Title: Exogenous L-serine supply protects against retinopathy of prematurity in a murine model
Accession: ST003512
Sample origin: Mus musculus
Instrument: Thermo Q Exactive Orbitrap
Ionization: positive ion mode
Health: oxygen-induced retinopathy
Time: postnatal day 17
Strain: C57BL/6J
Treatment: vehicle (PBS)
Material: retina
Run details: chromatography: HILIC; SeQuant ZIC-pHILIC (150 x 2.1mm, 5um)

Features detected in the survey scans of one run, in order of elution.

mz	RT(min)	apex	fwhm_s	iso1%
231.144	11.01	5.6e4	11	-
724.080	11.01	3.6e4	15	32
247.128	11.01	2.3e4	15	-
136.061	11.04	1.6e5	16	-
138.055	11.04	1.3e5	19	-
346.123	11.04	6.0e4	12	-
222.096	11.04	4.1e4	11	-
175.148	11.04	2.8e4	6	-
280.102	11.04	2.6e4	23	-
246.107	11.04	2.5e4	14	-
201.123	11.04	2.3e4	10	-
112.076	11.06	1.8e5	12	6
406.130	11.06	1.7e5	11	15
84.081	11.06	8.6e4	14	-
213.097	11.06	7.0e4	11	-
223.044	11.06	5.5e4	24	-
129.102	11.06	5.1e4	14	-
190.118	11.06	4.8e4	12	-
384.149	11.06	4.5e4	10	-
90.092	11.06	4.4e4	57	-
422.104	11.06	4.3e4	11	-
97.029	11.06	3.5e4	23	-
429.206	11.06	3.2e4	11	-
162.112	11.06	2.3e4	22	-
291.071	11.06	2.2e4	17	-
144.078	11.08	5.1e4	7	-
279.047	11.08	3.0e4	14	-
115.095	11.08	2.2e4	23	-
97.076	11.13	1.2e5	12	-
72.081	11.13	1.1e5	23	-
197.988	11.13	7.4e4	20	-
197.089	11.13	6.8e4	9	-
105.954	11.13	4.3e4	26	-
228.097	11.15	8.1e4	16	12
90.055	11.15	5.6e4	11	-
229.049	11.15	4.6e4	11	-
132.076	11.15	3.9e4	12	-
239.000	11.15	3.9e4	8	-
160.180	11.15	3.8e4	20	-
145.014	11.15	3.6e4	37	-
120.047	11.15	2.9e4	19	-
244.093	11.15	2.7e4	16	-
199.008	11.15	2.3e4	22	-
88.051	11.15	2.3e4	23	-
190.976	11.15	2.2e4	11	-
146.092	11.17	1.4e5	12	-
223.104	11.17	5.0e4	8	-
156.065	11.17	4.8e4	9	-
148.004	11.20	2.5e5	51	-
202.070	11.20	9.7e4	9	-
88.076	11.20	8.3e4	43	-
113.108	11.20	7.0e4	41	-
113.000	11.20	4.1e4	11	-
114.055	11.20	2.7e4	32	-
119.086	11.20	2.5e4	23	-
134.081	11.22	1.1e5	12	-
295.095	11.22	1.1e5	8	-
224.094	11.22	1.0e5	64	-
233.106	11.22	9.9e4	13	-
160.107	11.22	6.4e4	12	-
267.136	11.22	2.9e4	10	-
233.112	11.22	2.2e4	7	-
132.095	11.24	4.2e4	52	-
144.102	11.24	4.0e4	11	-
697.099	11.24	3.7e4	9	-
813.600	11.24	3.5e4	13	-
204.995	11.24	3.3e4	30	-
250.987	11.24	2.4e4	29	-
83.061	11.26	1.4e5	14	-
84.675	11.26	4.0e4	13	-
92.170	11.26	2.6e4	7	-
130.076	11.29	2.5e5	15	-
753.088	11.29	1.2e5	19	-
80.964	11.29	1.1e5	13	-
377.054	11.29	9.8e4	19	-
78.357	11.29	7.1e4	17	-
634.592	11.29	6.6e4	19	-
88.458	11.29	6.0e4	18	-
155.081	11.29	4.8e4	7	-
100.644	11.29	3.2e4	13	-
190.107	11.32	2.3e5	14	-
378.046	11.32	2.3e5	18	-
898.146	11.32	1.6e5	10	34
85.042	11.32	9.5e4	15	-
128.044	11.32	7.9e4	22	-
152.037	11.32	6.3e4	13	-
835.640	11.32	6.1e4	11	-
688.587	11.32	5.7e4	21	-
836.637	11.32	5.6e4	11	-
338.340	11.32	5.3e4	38	-
69.893	11.32	5.0e4	18	-
115.537	11.32	4.6e4	22	-
157.259	11.32	4.5e4	19	-
310.258	11.32	3.8e4	22	-
630.071	11.32	3.7e4	17	-
275.070	11.32	3.0e4	15	-
115.482	11.32	2.7e4	17	-
90.020	11.32	2.6e4	14	-
69.011	11.32	2.5e4	18	-
86.378	11.32	2.3e4	17	-
85.029	11.34	2.2e5	18	-
252.035	11.34	9.6e4	10	-
131.047	11.34	8.6e4	15	-
88.458	11.34	6.1e4	13	-
615.154	11.34	5.3e4	9	-
153.070	11.34	4.8e4	17	-
100.645	11.34	4.7e4	23	-
78.356	11.34	4.5e4	15	-
171.079	11.34	4.2e4	20	-
292.102	11.34	3.4e4	9	-
768.119	11.34	3.4e4	25	-
762.112	11.34	3.2e4	8	-
104.107	11.34	2.8e4	31	-
92.658	11.34	2.8e4	22	-
108.032	11.34	2.5e4	13	-
90.966	11.34	2.4e4	8	-
149.057	11.37	2.6e5	15	-
173.020	11.37	2.1e5	18	-
112.051	11.37	2.1e5	28	-
130.023	11.37	2.0e5	13	-
324.058	11.37	1.3e5	10	-
298.035	11.37	1.2e5	15	-
80.050	11.37	1.2e5	18	-
167.048	11.37	1.1e5	15	-
250.963	11.37	8.5e4	19	-
84.676	11.37	7.1e4	13	-
274.091	11.37	5.0e4	9	-
827.623	11.37	4.3e4	8	-
69.892	11.37	4.0e4	15	-
327.007	11.37	3.8e4	83	-
310.112	11.37	3.3e4	14	-
81.722	11.37	3.1e4	10	-
84.031	11.39	2.2e5	10	-
518.091	11.39	1.6e5	18	-
398.089	11.39	1.4e5	14	-
253.039	11.39	1.3e5	20	-
249.107	11.39	1.0e5	13	-
251.109	11.39	6.1e4	13	-
78.356	11.39	4.9e4	19	-
511.084	11.39	4.7e4	6	-
574.738	11.39	4.4e4	8	-
67.310	11.39	4.2e4	20	-
100.646	11.39	4.0e4	22	-
88.456	11.39	3.7e4	19	-
187.150	11.39	3.4e4	23	-
100.647	11.39	2.8e4	6	-
131.034	11.41	2.3e5	17	-
252.035	11.41	1.3e5	9	-
215.138	11.41	7.0e4	20	-
353.834	11.41	5.5e4	20	-
171.076	11.41	4.2e4	17	-
629.036	11.41	4.2e4	12	-
279.572	11.41	4.1e4	18	-
78.326	11.41	3.8e4	16	-
520.086	11.41	3.7e4	20	-
754.092	11.41	3.6e4	14	-
82.129	11.41	3.4e4	20	-
69.867	11.41	3.4e4	20	-
814.600	11.41	3.3e4	9	-
120.102	11.41	2.9e4	14	-
949.634	11.41	2.8e4	18	-
75.592	11.41	2.5e4	11	-
78.389	11.41	2.2e4	9	-
79.042	11.43	8.1e4	15	-
102.074	11.43	5.3e4	21	-
133.995	11.43	5.1e4	18	-
188.037	11.43	5.1e4	50	-
105.954	11.43	4.9e4	14	-
81.519	11.43	2.4e4	23	-
130.022	11.46	1.7e5	6	-
84.676	11.46	5.9e4	8	-
887.128	11.46	4.8e4	15	-
102.036	11.46	4.6e4	21	-
157.060	11.46	4.0e4	13	-
126.411	11.46	3.6e4	18	-
69.892	11.46	3.4e4	15	-
90.491	11.46	3.1e4	19	-
88.399	11.46	3.0e4	18	-
84.031	11.48	1.8e5	6	-
634.102	11.48	1.5e5	13	-
121.069	11.48	1.5e5	10	-
126.416	11.48	9.0e4	10	-
125.629	11.48	8.9e4	11	-
759.116	11.48	8.9e4	13	-
131.081	11.48	7.8e4	11	-
84.676	11.48	6.9e4	20	-
127.991	11.48	6.7e4	23	-
102.037	11.48	5.9e4	14	-
413.997	11.48	5.3e4	22	-
462.154	11.48	4.8e4	20	-
384.073	11.48	3.5e4	8	-
129.014	11.48	3.0e4	12	-
462.071	11.48	2.9e4	8	-
119.085	11.48	2.8e4	19	-
252.035	11.50	1.0e5	6	-
174.076	11.50	8.2e4	9	-
587.086	11.50	5.3e4	6	-
196.071	11.50	3.8e4	10	-
128.044	11.50	3.7e4	15	-
761.112	11.50	2.8e4	10	-
